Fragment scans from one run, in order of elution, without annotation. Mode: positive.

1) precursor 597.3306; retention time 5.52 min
{"mz": [595.3564, 414.7246, 370.2557, 366.1418, 351.1581, 337.1016, 323.1767, 323.1312, 318.8485, 266.2062, 256.1039, 238.0796, 229.1500, 213.1610, 210.0883, 208.0558, 189.0912, 181.1433, 181.1152, 180.0991, 162.0482, 112.0738],
 "y": [12, 8, 9, 8, 8, 23, 13, 7, 8, 9, 7, 30, 11, 9, 10, 7, 10, 10, 8, 100, 13, 7]}

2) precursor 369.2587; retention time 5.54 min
{"mz": [369.2560, 367.1832, 323.2690, 323.1131, 263.1427, 258.1238, 253.0683, 233.1179, 230.1952, 229.0770, 213.0513, 191.0538, 189.0391, 168.1230, 161.1328, 148.1164, 147.1125, 126.0475, 107.0798, 103.0502, 99.1093, 93.0685],
 "y": [100, 8, 7, 12, 7, 9, 7, 7, 7, 10, 7, 7, 7, 8, 9, 8, 8, 8, 8, 8, 12, 12]}

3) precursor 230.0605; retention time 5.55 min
{"mz": [230.0591, 219.0497, 215.0357, 214.0292, 212.0500, 192.0513, 189.0338, 187.0516, 159.0626, 148.1203, 148.0839, 146.0627, 145.0614, 143.0435, 138.0390, 129.0628, 128.0583, 117.0695, 116.0541, 105.0623, 105.0304, 92.0573],
 "y": [19, 9, 29, 13, 6, 6, 7, 11, 7, 6, 23, 6, 17, 6, 8, 20, 100, 7, 14, 7, 6, 7]}

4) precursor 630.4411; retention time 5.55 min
{"mz": [630.4432, 589.2851, 484.6975, 409.6944, 403.1492, 369.2502, 363.2305, 349.0957, 323.1161, 242.0927, 221.1577, 193.1554, 191.1094, 175.1438, 164.9203, 159.1155, 157.1231, 132.0679, 131.0668, 117.0867, 103.0731, 99.0765],
 "y": [12, 8, 8, 8, 9, 11, 14, 8, 9, 9, 8, 9, 8, 8, 8, 8, 11, 12, 100, 13, 13, 9]}

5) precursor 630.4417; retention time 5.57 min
{"mz": [614.4104, 575.7166, 559.2377, 425.7185, 425.0202, 374.6610, 365.1540, 364.1317, 341.0682, 338.1158, 337.1006, 337.0707, 317.1299, 307.1404, 285.2063, 262.2056, 209.1236, 189.1082, 141.1014, 140.0414, 131.0673, 103.0714],
 "y": [5, 5, 5, 5, 5, 8, 5, 5, 7, 5, 6, 5, 5, 6, 5, 6, 5, 22, 6, 5, 100, 7]}

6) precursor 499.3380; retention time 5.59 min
{"mz": [499.3375, 497.3162, 452.2417, 360.1306, 351.1902, 336.2539, 333.2344, 319.1633, 305.1195, 277.1718, 275.1978, 273.8902, 256.1791, 193.1158, 185.0964, 181.1149, 162.0507, 151.1056, 151.0709, 145.1466, 109.0613, 98.0590],
 "y": [100, 10, 9, 10, 11, 11, 9, 9, 20, 13, 12, 9, 10, 13, 9, 10, 9, 14, 12, 9, 9, 9]}

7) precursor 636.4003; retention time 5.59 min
{"mz": [636.4039, 633.3419, 564.3798, 563.3744, 557.7993, 501.1319, 460.2906, 437.1876, 425.1792, 399.7310, 397.7015, 358.1384, 357.2034, 356.2885, 338.1066, 321.1992, 320.1310, 319.1907, 316.1506, 293.1663, 181.0607, 163.0978],
 "y": [100, 4, 21, 64, 4, 4, 4, 4, 4, 4, 5, 5, 4, 4, 5, 7, 4, 5, 4, 5, 5, 4]}

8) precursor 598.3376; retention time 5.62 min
{"mz": [561.2994, 470.2863, 470.2523, 365.1327, 345.1756, 337.1053, 305.1786, 304.1687, 303.1675, 283.1297, 208.0603, 190.0483, 182.1053, 181.1005, 180.0992, 163.0532, 162.0540, 146.0571, 138.1215, 138.0942, 135.1122, 124.0729],
 "y": [3, 4, 4, 8, 5, 3, 7, 11, 23, 2, 10, 5, 5, 25, 100, 4, 7, 2, 2, 2, 3, 2]}

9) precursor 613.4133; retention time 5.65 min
{"mz": [492.2601, 492.2386, 454.1938, 368.1548, 365.1334, 357.2772, 355.1074, 347.1278, 337.0984, 333.1505, 327.1646, 325.1501, 315.1634, 313.1501, 303.1684, 281.1578, 281.1213, 202.0805, 181.0993, 180.0989, 157.0987, 148.0708],
 "y": [5, 3, 4, 3, 7, 8, 3, 8, 4, 4, 9, 43, 36, 100, 10, 7, 3, 83, 6, 41, 4, 4]}

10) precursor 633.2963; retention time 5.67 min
{"mz": [633.2916, 619.3262, 617.3162, 563.3696, 529.3324, 510.2227, 508.2072, 495.2516, 471.2673, 454.1952, 385.1359, 367.1524, 366.1411, 365.1379, 357.2852, 349.1440, 347.1255, 337.0999, 332.1325, 331.1292, 329.1127, 180.0975],
 "y": [100, 12, 41, 14, 13, 21, 25, 12, 13, 22, 21, 16, 12, 76, 17, 37, 26, 26, 11, 32, 23, 26]}

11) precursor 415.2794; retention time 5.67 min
{"mz": [413.2677, 413.2146, 356.2293, 355.2122, 337.1996, 275.1964, 257.1859, 253.1172, 243.2067, 240.0666, 224.9497, 215.0231, 185.1359, 180.1015, 171.1167, 149.1281, 141.0821, 135.1088, 134.0251, 133.1003, 105.0284, 79.0508],
 "y": [100, 13, 12, 17, 17, 11, 9, 12, 11, 9, 9, 13, 10, 14, 9, 10, 10, 10, 10, 11, 23, 10]}

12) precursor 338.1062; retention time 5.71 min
{"mz": [333.1574, 291.1409, 258.0672, 243.0707, 242.0671, 240.0543, 224.0590, 222.0394, 216.0863, 206.0442, 204.0301, 189.0418, 181.1021, 180.0986, 162.0907, 138.0788, 136.1082, 124.0696, 121.0867, 120.0785, 107.0701, 106.0603],
 "y": [4, 4, 14, 5, 35, 4, 19, 12, 5, 19, 10, 4, 5, 100, 4, 5, 4, 5, 5, 10, 4, 8]}

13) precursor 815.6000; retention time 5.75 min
{"mz": [392.2867, 391.2794, 389.2961, 388.2924, 387.2854, 374.2747, 373.2716, 371.2803, 370.2800, 369.2772, 359.2847, 358.2800, 357.2760, 356.2639, 355.2601, 339.2662, 338.2556, 337.2495, 327.2681, 319.2438, 263.1964, 221.1469],
 "y": [9, 15, 3, 15, 62, 13, 29, 4, 16, 73, 4, 25, 100, 9, 20, 7, 6, 23, 9, 4, 5, 4]}

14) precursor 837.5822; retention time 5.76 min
{"mz": [655.3718, 615.3184, 562.6605, 546.3408, 499.2498, 464.3094, 463.2967, 446.2967, 445.2912, 445.2302, 443.3286, 417.2281, 416.2819, 415.2793, 414.2690, 413.2652, 388.2874, 387.2871, 369.2755, 337.1078, 293.1622, 121.0978],
 "y": [3, 3, 3, 2, 2, 4, 8, 14, 100, 4, 3, 3, 8, 67, 30, 82, 4, 3, 3, 3, 2, 4]}

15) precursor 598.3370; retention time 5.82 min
{"mz": [479.1541, 470.2616, 451.3487, 355.2566, 338.1024, 337.2481, 337.1053, 325.2351, 254.1984, 233.1518, 230.1207, 209.0548, 208.0574, 192.0639, 191.0498, 190.0465, 181.1034, 180.1005, 175.1461, 163.0520, 162.0517, 139.1102],
 "y": [3, 3, 3, 13, 4, 6, 3, 4, 3, 3, 3, 5, 55, 3, 7, 42, 3, 12, 3, 5, 100, 5]}

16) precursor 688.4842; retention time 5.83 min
{"mz": [688.4939, 621.4091, 431.2396, 399.0999, 388.6656, 371.2965, 363.2277, 347.1801, 337.1018, 333.1643, 305.1968, 247.1595, 234.1811, 189.1056, 159.1168, 138.0963, 132.0675, 131.0676, 124.0777, 121.0958, 117.0917, 103.0735],
 "y": [19, 7, 8, 8, 7, 9, 7, 10, 23, 14, 8, 8, 9, 8, 7, 8, 8, 100, 8, 9, 10, 18]}

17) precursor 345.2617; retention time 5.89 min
{"mz": [248.1152, 229.1229, 217.0688, 215.0156, 214.1709, 212.0768, 210.0361, 207.1340, 189.1574, 177.0545, 163.0729, 149.1243, 145.0980, 133.0591, 131.0789, 123.1136, 106.0357, 105.0623, 105.0287, 95.0792, 92.0881, 81.0679],
 "y": [6, 4, 7, 5, 5, 7, 5, 7, 5, 5, 26, 4, 10, 5, 5, 9, 11, 6, 100, 5, 5, 5]}

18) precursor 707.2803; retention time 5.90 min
{"mz": [705.4417, 609.2742, 391.1968, 368.1411, 367.1534, 366.1402, 365.1349, 357.2768, 355.2246, 337.2310, 337.1025, 311.1397, 297.2411, 293.2408, 282.0048, 279.2264, 237.1503, 164.0810, 149.0568, 137.0976, 133.0967, 97.0609],
 "y": [4, 3, 3, 3, 3, 23, 100, 4, 4, 3, 7, 3, 3, 8, 3, 6, 5, 4, 22, 4, 7, 3]}

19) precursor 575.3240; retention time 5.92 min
{"mz": [575.3297, 573.3054, 429.1704, 412.2496, 365.1317, 347.1779, 346.1807, 345.1611, 337.1022, 320.1868, 319.1833, 300.1744, 299.1688, 273.1813, 272.1806, 271.1782, 261.1016, 239.1071, 229.1544, 206.0984, 172.1095, 158.0925],
 "y": [11, 10, 12, 19, 31, 20, 11, 14, 33, 10, 31, 11, 20, 8, 36, 100, 11, 8, 28, 14, 12, 21]}

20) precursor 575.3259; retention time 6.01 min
{"mz": [412.2592, 365.1337, 348.1790, 347.1749, 337.1028, 321.1836, 320.1848, 319.1826, 317.1692, 300.1757, 299.1739, 272.1814, 271.1777, 229.1509, 207.1108, 206.0991, 172.1124, 159.1100, 159.0941, 158.0915, 117.0708, 116.0676],
 "y": [5, 7, 4, 8, 9, 4, 5, 39, 3, 13, 45, 16, 100, 14, 4, 10, 13, 4, 5, 12, 4, 5]}

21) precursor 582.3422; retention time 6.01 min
{"mz": [517.0131, 466.3104, 447.2358, 338.1039, 337.2695, 337.1013, 271.1854, 267.1500, 238.0942, 213.1603, 208.0575, 193.0649, 192.0622, 188.0369, 175.0558, 174.0505, 172.1423, 162.0511, 159.1128, 147.0600, 146.0562, 145.1003],
 "y": [3, 3, 3, 7, 3, 70, 4, 8, 4, 4, 3, 7, 49, 5, 5, 38, 3, 7, 4, 9, 100, 3]}

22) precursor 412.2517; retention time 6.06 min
{"mz": [412.2499, 380.6913, 376.3206, 343.1032, 331.1744, 303.1041, 237.1659, 207.1122, 203.1579, 197.1350, 175.1123, 159.1140, 147.1166, 143.0760, 136.9170, 135.0769, 119.0809, 117.0661, 106.0359, 99.0744, 91.0508, 81.0654],
 "y": [34, 7, 7, 9, 11, 7, 10, 7, 10, 7, 11, 7, 13, 9, 8, 17, 100, 9, 8, 8, 11, 8]}

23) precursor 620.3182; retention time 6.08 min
{"mz": [620.3173, 437.0751, 431.2688, 415.2773, 414.2682, 413.2638, 366.1380, 365.1310, 357.2709, 356.2559, 338.0961, 319.2654, 307.2264, 305.2023, 249.0607, 233.0783, 231.0424, 230.0401, 208.0595, 190.0483, 163.0544, 162.0527],
 "y": [73, 2, 7, 3, 7, 26, 3, 5, 4, 3, 2, 2, 2, 5, 2, 3, 9, 100, 11, 4, 4, 4]}

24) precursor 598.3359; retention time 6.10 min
{"mz": [357.2689, 356.2653, 355.2610, 337.2486, 274.1889, 259.1649, 254.1997, 247.1665, 245.1502, 227.1397, 213.1608, 209.1272, 209.0616, 208.0570, 192.0614, 191.0502, 190.0466, 163.0553, 162.0517, 147.0595, 146.0562],
 "y": [3, 11, 58, 4, 2, 3, 2, 5, 3, 2, 3, 2, 7, 84, 3, 9, 60, 10, 100, 3, 17]}

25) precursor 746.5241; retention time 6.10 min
{"mz": [730.5090, 571.7362, 544.2776, 495.2634, 467.1327, 437.1860, 421.2768, 415.2087, 365.1382, 306.1963, 291.2085, 247.1512, 214.1400, 193.1165, 190.1137, 189.1112, 175.1253, 151.0683, 131.0665, 119.0813, 117.0881, 107.0826],
 "y": [6, 7, 8, 8, 7, 15, 7, 20, 12, 7, 9, 11, 7, 7, 15, 15, 10, 9, 100, 14, 13, 12]}

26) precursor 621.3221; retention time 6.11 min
{"mz": [621.3215, 619.3405, 605.3140, 431.2710, 414.2669, 413.2641, 392.2119, 378.2475, 367.2154, 338.1014, 337.1006, 325.1762, 309.2252, 307.2209, 298.1407, 231.0433, 230.0393, 209.0936, 196.0412, 181.1224, 163.0539, 162.0500],
 "y": [34, 3, 3, 9, 5, 27, 2, 3, 3, 6, 3, 3, 3, 5, 3, 10, 100, 3, 3, 2, 4, 5]}

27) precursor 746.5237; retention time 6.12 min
{"mz": [746.5241, 730.7701, 730.5240, 593.3216, 548.2712, 437.1962, 416.2238, 415.2055, 365.1313, 353.2231, 338.1098, 337.1098, 247.1457, 208.0552, 193.0831, 189.1065, 175.1320, 135.0844, 132.0701, 131.0667, 117.0877, 103.0733],
 "y": [11, 4, 7, 4, 4, 8, 5, 5, 8, 7, 7, 5, 10, 6, 6, 7, 18, 4, 13, 100, 9, 12]}

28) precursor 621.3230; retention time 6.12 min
{"mz": [621.3262, 619.3494, 431.2821, 415.2661, 414.2663, 413.2661, 365.1347, 356.2767, 337.1023, 305.2073, 232.0453, 231.0409, 230.0403, 208.0597],
 "y": [34, 3, 4, 5, 10, 31, 3, 2, 2, 3, 3, 17, 100, 3]}

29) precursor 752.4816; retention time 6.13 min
{"mz": [752.4822, 749.4801, 679.4677, 655.4178, 621.3229, 523.1717, 438.1985, 437.2480, 437.1930, 409.2090, 404.6954, 397.2150, 375.2074, 365.1289, 355.2647, 351.1384, 337.1175, 296.0066, 215.0942, 208.0623, 148.1204, 131.0618],
 "y": [100, 4, 12, 3, 4, 4, 9, 5, 42, 4, 3, 5, 4, 4, 6, 4, 4, 3, 4, 3, 4, 4]}

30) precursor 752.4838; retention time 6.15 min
{"mz": [752.4832, 686.3300, 679.4725, 472.9326, 464.7351, 439.1922, 438.1968, 437.1928, 411.1329, 381.2337, 373.6561, 373.0596, 299.2550, 289.2249, 286.1657, 279.2268, 233.1438, 227.1194, 163.0696, 133.0957, 126.1165, 95.0817],
 "y": [100, 5, 10, 6, 5, 7, 21, 63, 5, 5, 6, 5, 27, 5, 5, 5, 6, 6, 9, 5, 5, 6]}

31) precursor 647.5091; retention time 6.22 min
{"mz": [338.1075, 337.1024, 335.2184, 297.2447, 280.2325, 279.2306, 261.2180, 149.0562],
 "y": [4, 100, 3, 4, 2, 12, 5, 16]}

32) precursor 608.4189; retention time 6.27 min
{"mz": [608.4180, 600.4081, 599.9160, 599.4120, 590.9076, 590.4103, 468.2713, 467.2650, 450.2659, 449.2548, 431.2430, 421.7757, 421.2810, 412.7657, 412.2719, 403.2669, 365.1313, 359.2831, 358.2820, 357.2769, 339.2629, 337.1024],
 "y": [17, 3, 4, 4, 3, 3, 2, 7, 3, 5, 6, 3, 4, 3, 6, 4, 3, 3, 25, 100, 5, 12]}

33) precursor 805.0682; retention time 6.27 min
{"mz": [785.5919, 610.4219, 609.9238, 609.4227, 608.9204, 608.4202, 434.2929, 433.2911, 416.2851, 415.2805, 411.3281, 410.3247, 375.2878, 358.2793, 357.2770],
 "y": [3, 2, 3, 9, 24, 22, 6, 29, 16, 100, 4, 11, 7, 8, 20]}

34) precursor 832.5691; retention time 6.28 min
{"mz": [442.2798, 441.2793, 440.2754, 437.2717, 436.2642, 423.2720, 422.2645, 380.2246, 379.2272, 357.2769, 300.2596, 299.2557, 268.2609, 229.0437, 155.0066],
 "y": [5, 22, 100, 2, 2, 6, 27, 3, 6, 2, 10, 67, 3, 5, 2]}

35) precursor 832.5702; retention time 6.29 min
{"mz": [442.2841, 441.2740, 440.2756, 437.2604, 436.2584, 423.2665, 422.2658, 379.2229, 300.2604, 299.2560, 268.2611, 229.0479, 216.0596, 155.0064],
 "y": [3, 25, 100, 2, 3, 4, 30, 6, 10, 53, 2, 2, 3, 4]}

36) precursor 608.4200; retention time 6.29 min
{"mz": [608.4151, 599.9138, 599.4099, 471.2712, 467.2666, 449.2524, 431.2433, 421.7799, 413.2771, 412.7734, 412.2694, 365.1330, 360.2222, 358.2801, 357.2769, 339.2680, 339.1037, 338.1204, 337.1078, 291.1926, 279.2258, 243.2062],
 "y": [18, 3, 4, 5, 10, 9, 8, 7, 6, 6, 13, 10, 3, 24, 100, 4, 4, 3, 15, 5, 4, 5]}

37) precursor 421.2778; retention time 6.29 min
{"mz": [419.2018, 413.2397, 411.2061, 358.2821, 357.2758, 335.2557, 313.2583, 313.0102, 311.1261, 234.1416, 227.1429, 215.1791, 189.1246, 180.9867, 179.1293, 165.1047, 163.1443, 152.9875, 151.1322, 149.1294, 149.0902, 144.0931],
 "y": [9, 16, 12, 20, 100, 9, 10, 10, 11, 9, 15, 11, 29, 47, 9, 10, 10, 25, 10, 16, 20, 10]}

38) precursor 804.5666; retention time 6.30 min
{"mz": [785.6003, 609.4233, 608.9160, 608.4252, 434.2933, 433.2908, 416.2841, 415.2808, 414.2662, 413.2654, 411.3305, 410.3241, 409.3162, 408.3079, 408.2678, 376.3000, 375.2913, 373.2707, 358.2824, 357.2788],
 "y": [2, 5, 7, 11, 7, 30, 22, 100, 12, 48, 4, 11, 3, 12, 2, 3, 6, 2, 5, 17]}

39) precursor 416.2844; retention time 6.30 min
{"mz": [416.2828, 414.2747, 413.2649, 343.6689, 286.1184, 263.2332, 241.1644, 233.1505, 221.1510, 220.0913, 215.0696, 212.9755, 201.1641, 175.1411, 164.1446, 164.1018, 159.1160, 143.0827, 137.0853, 136.1199, 123.0728, 105.0280],
 "y": [100, 15, 36, 14, 12, 14, 15, 12, 13, 12, 12, 15, 15, 13, 14, 12, 13, 16, 15, 15, 17, 14]}

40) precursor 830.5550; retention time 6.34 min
{"mz": [629.3222, 515.2626, 512.3503, 481.2722, 475.7585, 441.2651, 440.2759, 423.2644, 423.2004, 422.2652, 379.2196, 367.2230, 365.1439, 357.2794, 300.2563, 299.2568, 229.0452, 216.0621, 198.9710, 174.0264, 173.0163, 155.0074],
 "y": [8, 8, 7, 9, 7, 40, 100, 11, 8, 24, 22, 10, 12, 8, 20, 82, 24, 10, 7, 7, 14, 16]}

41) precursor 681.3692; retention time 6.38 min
{"mz": [367.2386, 367.1398, 366.1372, 365.1341, 338.1048, 337.1015, 320.1256, 313.1486],
 "y": [3, 3, 22, 100, 8, 42, 3, 2]}

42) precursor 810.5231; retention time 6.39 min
{"mz": [810.5238, 808.4520, 807.5006, 793.4852, 768.0706, 714.4991, 592.0271, 499.7594, 499.3224, 499.2637, 497.3125, 435.1566, 365.1451, 338.1033, 337.1003, 330.2456, 327.0842, 299.0466, 295.2163, 157.0712, 155.0008, 131.0664],
 "y": [100, 6, 9, 6, 7, 6, 8, 8, 13, 8, 10, 7, 10, 12, 38, 7, 6, 6, 6, 8, 6, 15]}

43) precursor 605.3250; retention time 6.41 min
{"mz": [605.3225, 602.4460, 558.2921, 431.2741, 418.2910, 414.2667, 413.2645, 365.1313, 338.1080, 337.1025, 332.1871, 293.1709, 291.1870, 241.0240, 235.0911, 227.1399, 215.0479, 214.0432, 192.0595, 189.1260, 161.1271, 146.0547],
 "y": [23, 3, 3, 4, 3, 6, 46, 3, 3, 24, 3, 7, 3, 3, 3, 3, 16, 100, 4, 3, 4, 3]}

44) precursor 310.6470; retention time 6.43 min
{"mz": [284.0438, 267.0349, 266.0322, 261.1895, 254.2042, 250.0509, 249.0516, 248.0210, 240.0515, 238.0359, 232.0427, 230.0086, 227.1388, 226.0692, 224.0755, 223.0836, 213.1638, 172.1184, 159.1125, 157.0966, 145.0966, 137.0911],
 "y": [35, 17, 100, 10, 15, 28, 10, 51, 14, 29, 11, 24, 9, 16, 31, 10, 11, 10, 12, 11, 12, 11]}

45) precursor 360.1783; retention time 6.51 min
{"mz": [342.2465, 316.2390, 306.2296, 266.0435, 241.0368, 179.0238, 175.0222, 164.0750, 163.0723, 157.1183, 143.0824, 139.0725, 138.0589, 137.0562, 132.0863, 120.0804, 111.0737, 109.0604, 105.0281, 95.0817, 91.0506, 85.0607],
 "y": [4, 5, 3, 4, 4, 3, 4, 7, 33, 4, 4, 4, 4, 61, 4, 3, 4, 6, 100, 3, 4, 3]}

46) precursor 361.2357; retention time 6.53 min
{"mz": [359.2436, 359.2003, 312.1476, 278.8893, 213.1242, 179.0929, 173.1257, 165.0741, 164.0733, 163.0711, 145.0341, 137.0577, 123.1085, 113.0513, 109.0592, 107.0451, 106.0355, 105.0998, 105.0632, 105.0283, 91.0500, 81.0645],
 "y": [3, 2, 3, 3, 2, 4, 3, 2, 10, 43, 2, 20, 2, 3, 4, 3, 15, 4, 4, 100, 3, 3]}

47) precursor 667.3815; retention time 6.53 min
{"mz": [665.4635, 575.1364, 545.0317, 515.3058, 366.1334, 365.1449, 354.2678, 353.2644, 353.0746, 351.2544, 351.2157, 351.1153, 350.2479, 339.1752, 339.1009, 338.1059, 337.1028, 332.0536, 323.1421, 196.1296, 155.0073, 151.1105],
 "y": [4, 4, 3, 3, 3, 3, 16, 53, 3, 3, 3, 6, 3, 4, 5, 22, 100, 2, 2, 2, 3, 3]}

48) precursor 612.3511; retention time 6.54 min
{"mz": [610.2760, 553.3259, 513.1012, 466.2641, 383.2521, 383.0914, 340.9262, 338.0983, 337.2529, 337.1023, 315.1742, 313.1657, 295.1504, 225.1616, 209.0605, 208.0568, 191.0484, 190.0455, 163.0541, 162.0521, 144.0428, 100.1055],
 "y": [4, 4, 4, 4, 4, 4, 5, 8, 11, 8, 6, 5, 7, 4, 17, 100, 11, 60, 17, 85, 6, 4]}

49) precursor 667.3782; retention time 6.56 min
{"mz": [665.3413, 570.2757, 549.2413, 488.9374, 476.2881, 475.1978, 365.1366, 355.2727, 354.2250, 353.2580, 353.2301, 353.0748, 352.1135, 351.2442, 338.1039, 337.1021, 325.1667, 324.2132, 301.1005, 283.1747, 177.1019, 135.1212],
 "y": [6, 6, 6, 5, 6, 5, 10, 6, 7, 23, 30, 19, 5, 10, 14, 100, 5, 5, 5, 5, 5, 5]}

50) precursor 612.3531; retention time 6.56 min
{"mz": [610.4156, 610.3398, 585.1442, 501.3593, 415.2021, 365.1275, 351.1282, 339.2047, 307.1334, 299.1379, 285.1115, 256.9366, 251.2005, 208.0583, 208.0285, 190.0480, 163.0698, 162.0513, 151.1084, 138.1377, 137.0164, 113.0205],
 "y": [10, 7, 6, 6, 7, 10, 6, 6, 5, 6, 6, 6, 9, 39, 7, 100, 7, 91, 7, 5, 7, 6]}

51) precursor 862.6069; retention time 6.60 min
{"mz": [862.6016, 845.6227, 639.3456, 543.3814, 491.2977, 475.0626, 468.3383, 467.2869, 451.2517, 381.1476, 365.1310, 353.1304, 337.1017, 219.1518, 209.0495, 189.1101, 161.1110, 139.1119, 139.0087, 131.0663, 117.1280, 117.0899],
 "y": [20, 8, 9, 8, 10, 8, 9, 10, 8, 9, 9, 9, 8, 9, 8, 23, 11, 8, 8, 100, 10, 16]}

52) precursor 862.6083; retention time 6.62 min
{"mz": [862.6069, 847.5807, 845.6197, 672.6746, 551.2144, 479.3335, 429.2644, 378.2054, 365.1442, 363.1975, 337.0992, 288.1915, 263.0635, 247.1488, 245.1275, 189.1106, 175.1283, 157.1192, 131.0660, 118.0879, 117.0853, 99.0761],
 "y": [38, 6, 6, 7, 7, 7, 6, 6, 6, 7, 13, 6, 6, 10, 6, 15, 29, 6, 100, 6, 14, 7]}

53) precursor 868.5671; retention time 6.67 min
{"mz": [868.5660, 805.0513, 761.1533, 748.4277, 733.0853, 667.3681, 637.2187, 607.7999, 566.2857, 525.2437, 523.2513, 498.2445, 497.3573, 459.2301, 436.2805, 375.1062, 338.1180, 292.2984, 250.1371, 161.0359, 133.9644, 84.0771],
 "y": [100, 9, 9, 9, 9, 11, 10, 15, 10, 9, 11, 17, 11, 10, 9, 15, 9, 9, 12, 9, 10, 9]}

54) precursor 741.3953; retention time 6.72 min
{"mz": [586.3162, 515.8040, 499.2971, 494.3252, 485.2931, 478.3272, 464.7441, 449.1557, 427.2811, 364.9424, 355.2114, 351.2470, 351.2206, 339.1091, 338.1050, 337.1027, 337.0501, 283.2029, 202.0436, 133.1095, 117.0648, 104.0991],
 "y": [3, 6, 3, 3, 3, 3, 4, 4, 12, 3, 3, 8, 3, 4, 21, 100, 3, 3, 3, 3, 3, 3]}

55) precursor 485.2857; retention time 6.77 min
{"mz": [483.3440, 425.3354, 417.1116, 415.2515, 363.1843, 351.2498, 334.2326, 314.2729, 313.2702, 275.1821, 256.0525, 232.0369, 219.0075, 174.0492, 173.0177, 155.0084, 154.9420, 136.9980, 131.0828, 98.9786, 96.0495, 81.0594],
 "y": [23, 6, 7, 6, 7, 6, 7, 31, 100, 6, 8, 6, 6, 7, 15, 15, 6, 6, 7, 8, 7, 9]}

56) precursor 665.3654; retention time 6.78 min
{"mz": [353.2547, 352.2520, 351.2477, 349.2327, 339.2861, 339.1060, 338.0997, 337.1035],
 "y": [5, 27, 100, 5, 2, 2, 6, 37]}

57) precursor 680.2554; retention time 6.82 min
{"mz": [367.1398, 366.1388, 365.1345, 339.1102, 338.1059, 337.1030, 279.2310],
 "y": [4, 27, 100, 2, 11, 49, 5]}

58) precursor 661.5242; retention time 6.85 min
{"mz": [365.1299, 351.2495, 349.2408, 337.1005, 329.2587, 317.0620, 297.2383, 280.2354, 279.2296, 262.2178, 261.2206, 243.2150, 223.1689, 209.1495, 165.1593, 165.1240, 155.0104, 151.1080, 149.1282, 124.1152, 123.1113, 121.0968],
 "y": [7, 30, 6, 18, 6, 4, 36, 24, 100, 6, 16, 11, 7, 4, 4, 4, 6, 5, 4, 5, 6, 7]}

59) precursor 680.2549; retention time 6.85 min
{"mz": [367.1408, 366.1384, 365.1334, 338.1074, 337.1031, 279.2315],
 "y": [3, 21, 100, 10, 46, 5]}

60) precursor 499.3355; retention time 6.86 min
{"mz": [499.3407, 497.3202, 497.2368, 362.2396, 327.2967, 301.1146, 299.2514, 293.2548, 291.1931, 256.9576, 246.9910, 233.0703, 225.2183, 219.1663, 201.0672, 195.1093, 193.1250, 184.0737, 171.8042, 162.0692, 145.0673, 105.0650],
 "y": [100, 6, 6, 7, 7, 7, 9, 6, 8, 6, 6, 6, 12, 7, 6, 8, 7, 15, 7, 7, 7, 6]}

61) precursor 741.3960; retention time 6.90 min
{"mz": [428.2828, 427.2795, 339.1072, 338.1056, 337.1023],
 "y": [4, 15, 2, 23, 100]}

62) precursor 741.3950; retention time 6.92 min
{"mz": [445.3151, 428.2842, 427.2826, 384.1091, 357.2762, 339.1185, 338.1066, 337.1035],
 "y": [2, 5, 14, 2, 2, 3, 23, 100]}

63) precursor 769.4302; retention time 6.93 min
{"mz": [767.4664, 709.1905, 680.3470, 582.8356, 562.2663, 539.3210, 494.2161, 443.2399, 428.2841, 399.2963, 366.2409, 366.1367, 365.1342, 363.2606, 338.2480, 337.1011, 307.2081, 307.1653, 232.9045, 172.0370, 153.0854, 116.0655],
 "y": [11, 9, 8, 8, 14, 8, 10, 11, 12, 10, 8, 30, 100, 9, 8, 22, 10, 8, 8, 9, 11, 9]}

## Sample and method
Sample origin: Mus musculus
Instrument: maXis
Material: feces
Strain: C57BL/6NHsd
Study: Letrozole Treated Mice Fecal Metabolome
